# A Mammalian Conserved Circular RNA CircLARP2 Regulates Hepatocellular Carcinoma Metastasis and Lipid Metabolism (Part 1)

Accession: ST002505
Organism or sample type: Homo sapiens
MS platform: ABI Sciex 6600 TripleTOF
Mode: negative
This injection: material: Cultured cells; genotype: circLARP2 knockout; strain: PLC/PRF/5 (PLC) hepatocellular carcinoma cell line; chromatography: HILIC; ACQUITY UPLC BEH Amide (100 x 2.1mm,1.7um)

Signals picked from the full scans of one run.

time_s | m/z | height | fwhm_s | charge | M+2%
745 | 898.6579 | 5.1e5 | 13 | 1 | -
745 | 872.5815 | 5.0e5 | 8 | 1 | 21
745 | 910.6157 | 2.7e5 | 11 | - | -
745 | 662.6124 | 1.8e5 | 6 | 1 | -
745 | 1200.7642 | 1.7e5 | 8 | 1 | -
745 | 1262.7374 | 1.4e5 | 4 | 1 | -
745 | 1570.2251 | 1.0e5 | 5 | - | -
745 | 935.5548 | 8.8e4 | 5 | - | -
746 | 843.6293 | 1.1e6 | 9 | - | -
746 | 1468.9320 | 6.4e5 | 8 | 1 | 36
746 | 1544.2049 | 3.6e5 | 8 | 1 | 58
746 | 782.6129 | 3.0e5 | 10 | 1 | -
746 | 828.6570 | 2.3e5 | 7 | - | -
746 | 809.6033 | 2.1e5 | 17 | - | -
746 | 1578.2223 | 2.0e5 | 8 | 1 | 55
746 | 1618.2828 | 1.6e5 | 11 | 1 | -
746 | 963.6957 | 9.9e4 | 8 | - | -
746 | 940.5674 | 9.8e4 | 13 | 1 | -
747 | 206.9729 | 7.1e5 | 36 | - | -
747 | 1592.2638 | 4.2e5 | 10 | 1 | 47
747 | 948.5901 | 3.6e5 | 9 | - | -
747 | 900.5337 | 2.3e5 | 7 | 1 | -
747 | 636.5970 | 2.0e5 | 6 | 1 | -
747 | 810.6012 | 1.9e5 | 11 | 1 | -
747 | 1660.2540 | 1.6e5 | 10 | 1 | -
747 | 819.0606 | 1.5e5 | 10 | 1 | -
747 | 920.6793 | 1.5e5 | 12 | 1 | -
747 | 671.5501 | 1.2e5 | 5 | - | -
747 | 836.6226 | 1.1e5 | 13 | - | -
747 | 968.5196 | 1.0e5 | 7 | - | -
747 | 1236.7331 | 9.8e4 | 6 | 1 | 65
748 | 1106.7611 | 1.0e6 | 7 | 1 | 28
748 | 1220.7501 | 7.8e5 | 6 | 1 | 32
748 | 1383.8766 | 3.5e5 | 6 | 1 | 35
748 | 802.6444 | 2.7e5 | 7 | 1 | -
748 | 820.5943 | 2.6e5 | 7 | - | -
748 | 1288.7327 | 1.6e5 | 5 | 1 | -
748 | 876.5843 | 1.5e5 | 15 | 1 | 60
748 | 903.6024 | 1.4e5 | 9 | - | -
748 | 1612.1930 | 1.1e5 | 7 | 1 | -
749 | 682.6016 | 6.8e5 | 9 | 1 | 13
749 | 954.6067 | 6.6e5 | 10 | 1 | 18
749 | 808.6012 | 3.8e5 | 13 | - | -
749 | 906.5490 | 3.6e5 | 7 | 1 | -
749 | 962.6488 | 2.3e5 | 6 | 1 | -
749 | 936.6313 | 2.3e5 | 7 | 1 | -
749 | 1142.7394 | 2.1e5 | 7 | 1 | 54
749 | 1006.7062 | 1.7e5 | 8 | - | -
749 | 230.9563 | 9.0e4 | 17 | - | -
750 | 960.6726 | 6.6e5 | 8 | 1 | 21
750 | 650.5753 | 5.1e5 | 6 | 1 | -
750 | 248.9615 | 2.3e5 | 5 | - | -
750 | 1265.8487 | 2.1e5 | 6 | 1 | -
750 | 1022.5954 | 1.8e5 | 13 | 1 | -
750 | 904.6469 | 1.8e5 | 8 | 1 | -
750 | 949.5937 | 1.7e5 | 11 | - | -
750 | 1016.5793 | 1.5e5 | 13 | - | -
750 | 902.5978 | 1.2e5 | 14 | - | -
750 | 932.6115 | 1.1e5 | 11 | - | -
750 | 656.5858 | 9.4e4 | 10 | - | -
750 | 1501.1534 | 9.1e4 | 5 | - | -
750 | 1028.6626 | 9.0e4 | 4 | - | -
751 | 242.9441 | 3.5e5 | 27 | - | -
751 | 614.5309 | 2.5e5 | 5 | 1 | -
751 | 578.5538 | 2.4e5 | 6 | 1 | -
751 | 945.6478 | 2.0e5 | 8 | 1 | -
751 | 919.6308 | 1.8e5 | 11 | - | -
751 | 1204.7997 | 1.7e5 | 8 | 1 | -
751 | 203.0602 | 1.6e5 | 39 | - | -
751 | 1357.8629 | 1.6e5 | 7 | 1 | -
751 | 304.9149 | 1.5e5 | 18 | - | -
751 | 310.9320 | 1.5e5 | 8 | - | -
751 | 641.5494 | 1.2e5 | 7 | - | -
751 | 316.9489 | 1.1e5 | 7 | - | -
751 | 301.9186 | 1.0e5 | 7 | - | -
752 | 770.5350 | 1.1e6 | 6 | 1 | 15
752 | 529.4648 | 5.6e5 | 6 | 1 | -
752 | 838.5223 | 2.1e5 | 5 | 1 | -
752 | 1570.1864 | 1.8e5 | 6 | 1 | 63
752 | 1476.1780 | 1.7e5 | 8 | 1 | -
752 | 832.5073 | 1.6e5 | 7 | 1 | -
752 | 1004.7285 | 1.3e5 | 6 | 1 | -
752 | 309.2808 | 1.0e5 | 6 | - | -
753 | 784.5889 | 1.1e6 | 9 | 1 | -
753 | 912.6334 | 8.8e5 | 8 | 1 | 12
753 | 1502.1960 | 4.6e5 | 8 | 1 | 48
753 | 786.5225 | 3.5e5 | 8 | 1 | -
753 | 910.6607 | 2.8e5 | 9 | - | -
753 | 934.6592 | 2.5e5 | 7 | 1 | -
753 | 980.6216 | 2.3e5 | 7 | 1 | -
753 | 838.6356 | 1.9e5 | 8 | 1 | -
753 | 852.5779 | 1.4e5 | 7 | - | -
753 | 974.6067 | 1.2e5 | 8 | - | -
753 | 884.5362 | 1.1e5 | 6 | - | -
753 | 760.5133 | 8.9e4 | 13 | - | -
754 | 822.5664 | 7.6e5 | 7 | 1 | 14
754 | 826.6811 | 6.7e5 | 7 | 1 | -
754 | 794.6554 | 4.9e5 | 7 | 1 | -
754 | 612.5598 | 3.9e5 | 7 | 1 | -
754 | 1432.1162 | 3.6e5 | 6 | 1 | 47
754 | 826.5628 | 3.5e5 | 9 | 1 | 23
754 | 932.5255 | 2.9e5 | 8 | 1 | -
754 | 812.5236 | 2.9e5 | 7 | - | -
754 | 908.6471 | 2.2e5 | 6 | 1 | -
754 | 890.5488 | 1.4e5 | 7 | 1 | -
754 | 994.4974 | 1.2e5 | 8 | - | -
754 | 854.5083 | 9.0e4 | 5 | - | -
755 | 864.5380 | 1.2e6 | 8 | 1 | 16
755 | 784.6265 | 8.7e5 | 8 | 1 | 10
755 | 830.6336 | 8.0e5 | 20 | 1 | -
755 | 1528.2127 | 6.1e5 | 6 | 1 | 63
755 | 1480.9322 | 5.5e5 | 8 | 1 | 43
755 | 926.5082 | 4.2e5 | 8 | 1 | -
755 | 813.5415 | 2.4e5 | 8 | - | -
755 | 1524.2243 | 2.3e5 | 6 | 1 | -
755 | 1488.1425 | 2.2e5 | 6 | 1 | 42
755 | 940.6753 | 2.2e5 | 6 | 1 | -
755 | 1395.8781 | 2.0e5 | 7 | 1 | 31
755 | 1548.1005 | 1.8e5 | 5 | 1 | -
755 | 236.1058 | 1.7e5 | 37 | - | -
755 | 1554.2243 | 1.4e5 | 7 | 1 | -
755 | 1454.0978 | 1.2e5 | 5 | 1 | -
755 | 873.4870 | 1.2e5 | 6 | - | -
755 | 791.5609 | 9.8e4 | 6 | - | -
755 | 910.5317 | 9.4e4 | 5 | - | -
755 | 566.5538 | 8.8e4 | 5 | - | -
757 | 870.6616 | 1.1e6 | 9 | 1 | -
757 | 858.5220 | 1.0e6 | 7 | 1 | -
757 | 1480.1139 | 6.7e5 | 7 | 1 | 52
757 | 1484.1478 | 3.8e5 | 7 | 1 | 48
757 | 822.6058 | 3.3e5 | 14 | 1 | -
757 | 1556.2464 | 2.4e5 | 5 | 1 | 46
757 | 281.2495 | 2.3e5 | 9 | - | -
757 | 1596.2013 | 1.8e5 | 7 | 1 | -
757 | 785.6586 | 1.6e5 | 4 | 1 | -
757 | 768.5904 | 1.3e5 | 26 | - | -
757 | 893.7009 | 1.3e5 | 6 | - | -
757 | 1506.1297 | 1.3e5 | 5 | 1 | -
757 | 880.5146 | 9.9e4 | 5 | 1 | -
758 | 842.5454 | 2.2e5 | 8 | - | -
758 | 846.5702 | 2.1e5 | 6 | 1 | -
758 | 864.6548 | 1.4e5 | 5 | - | -
758 | 464.3164 | 1.1e5 | 6 | - | -
758 | 746.6099 | 1.1e5 | 6 | - | -
759 | 814.6442 | 1.1e6 | 6 | 1 | -
759 | 676.5915 | 8.7e5 | 7 | 1 | -
759 | 1369.8639 | 6.5e5 | 7 | 1 | 35
759 | 1006.7003 | 4.3e5 | 5 | 1 | 49
759 | 1609.2292 | 3.1e5 | 5 | 1 | -
759 | 768.6384 | 2.7e5 | 6 | 1 | -
759 | 906.6612 | 1.8e5 | 6 | - | -
759 | 1152.7059 | 1.7e5 | 4 | - | -
759 | 630.5855 | 1.2e5 | 4 | - | -
759 | 1033.7209 | 1.2e5 | 4 | - | -
759 | 1499.2105 | 9.1e4 | 6 | - | -
760 | 806.6345 | 1.2e6 | 10 | 1 | 13
760 | 1221.8246 | 3.5e5 | 5 | 1 | -
760 | 1658.3377 | 3.1e5 | 9 | - | -
760 | 801.6676 | 2.6e5 | 9 | - | -
760 | 1100.6854 | 1.9e5 | 5 | - | -
760 | 491.3615 | 1.5e5 | 13 | - | -
760 | 1323.8569 | 1.3e5 | 5 | - | -
760 | 915.6375 | 1.3e5 | 4 | - | -
760 | 929.6316 | 1.3e5 | 5 | - | -
762 | 301.9315 | 2.3e5 | 5 | - | -
762 | 1657.3326 | 1.8e5 | 7 | - | -
762 | 875.6734 | 1.7e5 | 6 | - | -
763 | 858.1427 | 1.2e6 | 7 | - | -
763 | 1671.8632 | 3.8e5 | 5 | - | -
763 | 214.5467 | 1.1e5 | 5 | - | -
764 | 858.1279 | 1.1e6 | 10 | - | -
764 | 987.6368 | 9.0e5 | 11 | 1 | -
764 | 1738.3467 | 8.1e5 | 8 | 1 | 56
764 | 857.2014 | 8.0e5 | 10 | 1 | -
764 | 613.5061 | 4.0e5 | 7 | - | -
764 | 928.6758 | 3.1e5 | 8 | - | -
764 | 941.6380 | 2.5e5 | 10 | - | -
764 | 708.6182 | 1.3e5 | 5 | - | -
765 | 1699.3369 | 4.9e5 | 9 | 1 | -
765 | 1058.7002 | 3.6e5 | 8 | - | -
765 | 799.6049 | 2.0e5 | 8 | - | -
765 | 798.0725 | 1.6e5 | 4 | - | -
766 | 1674.3334 | 7.6e5 | 11 | 1 | 21
766 | 1426.1865 | 4.3e5 | 11 | 1 | 51
766 | 827.6406 | 3.2e5 | 18 | - | -
766 | 1515.2229 | 2.0e5 | 11 | - | -
766 | 972.6647 | 1.4e5 | 25 | - | -
766 | 233.1550 | 1.4e5 | 52 | - | -
766 | 1567.2570 | 7.7e5 | 7 | 1 | 71
766 | 217.7610 | 2.0e5 | 8 | - | -
768 | 936.6740 | 5.5e5 | 10 | 1 | -
768 | 732.5851 | 5.0e5 | 10 | - | -
768 | 1712.3306 | 4.8e5 | 10 | 1 | 52
768 | 1777.3731 | 2.0e5 | 6 | 1 | -
768 | 1518.2448 | 1.7e5 | 11 | - | -
768 | 301.9204 | 1.4e5 | 8 | - | -
769 | 800.6203 | 9.3e5 | 15 | 1 | 17
769 | 1180.7981 | 8.5e5 | 8 | 1 | 31
769 | 826.6366 | 7.5e5 | 12 | - | -
769 | 1452.2003 | 4.5e5 | 10 | 1 | 60
